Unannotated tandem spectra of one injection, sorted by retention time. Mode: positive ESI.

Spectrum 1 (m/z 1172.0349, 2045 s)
{[1170.084,100], [1169.477,25], [907.970,23]}

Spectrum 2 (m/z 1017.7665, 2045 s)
{[441.375,100], [973.771,91], [767.630,88], [383.424,82], [929.662,71], [397.384,62], [309.155,59], [265.197,55], [339.352,54], [353.324,53]}

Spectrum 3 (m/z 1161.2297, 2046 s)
{[1158.024,100], [1158.983,88], [1026.624,17], [368.405,12], [1111.092,11], [1090.757,9], [1142.980,8], [1081.094,7], [1098.777,7], [756.713,6]}

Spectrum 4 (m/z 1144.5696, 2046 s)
{[1064.680,100], [902.604,14], [982.807,11], [723.756,7], [1062.695,3], [1065.886,2], [1141.924,2], [885.301,1], [982.040,1]}

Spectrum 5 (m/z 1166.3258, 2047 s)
{[1147.893,100], [1164.052,89], [1070.139,66], [1086.025,58], [1028.635,55], [903.643,52], [1148.741,42], [1065.679,38], [1064.735,35], [1066.764,34]}

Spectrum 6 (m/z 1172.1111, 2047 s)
{[1169.990,100], [907.979,14]}

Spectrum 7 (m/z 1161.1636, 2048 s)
{[1157.945,100], [1158.957,43], [1161.173,9], [1026.660,7], [655.762,7], [1090.576,7], [1127.955,6], [1024.851,5], [1140.918,4], [1128.741,3]}

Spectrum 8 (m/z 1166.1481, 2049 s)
{[1147.775,100], [1162.878,85], [1070.042,84], [1148.936,52], [907.886,52], [1066.901,47], [1066.041,46], [1064.894,44], [903.740,42], [902.459,40]}

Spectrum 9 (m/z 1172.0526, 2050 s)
{[1169.987,100], [908.019,18], [908.916,13]}

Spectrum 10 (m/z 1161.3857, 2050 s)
{[1158.874,100], [1064.852,61], [902.728,43], [1159.758,29], [1024.928,22], [1141.343,18], [1142.023,17], [1143.613,15], [1101.146,13], [1026.571,11]}

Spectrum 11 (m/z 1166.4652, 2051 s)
{[1147.869,100], [1069.945,74], [907.972,50], [1065.736,50], [1085.979,48], [1066.740,43], [1064.689,42], [1071.034,38], [1067.889,30], [1148.945,27]}

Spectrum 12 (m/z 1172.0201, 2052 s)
{[1169.891,100], [907.877,11], [908.993,10], [1069.917,10]}

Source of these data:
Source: Halococcoides cellulosivorans
MS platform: LTQ XL
Setting: hypersaline lake isolate
Material: archaeal biomass lipid extract
Dataset: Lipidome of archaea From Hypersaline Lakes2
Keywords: amylolytic natronoarchaea, sulfur-respiring haloarchaea, hypersaline lakes, lipids, archaea
Accession: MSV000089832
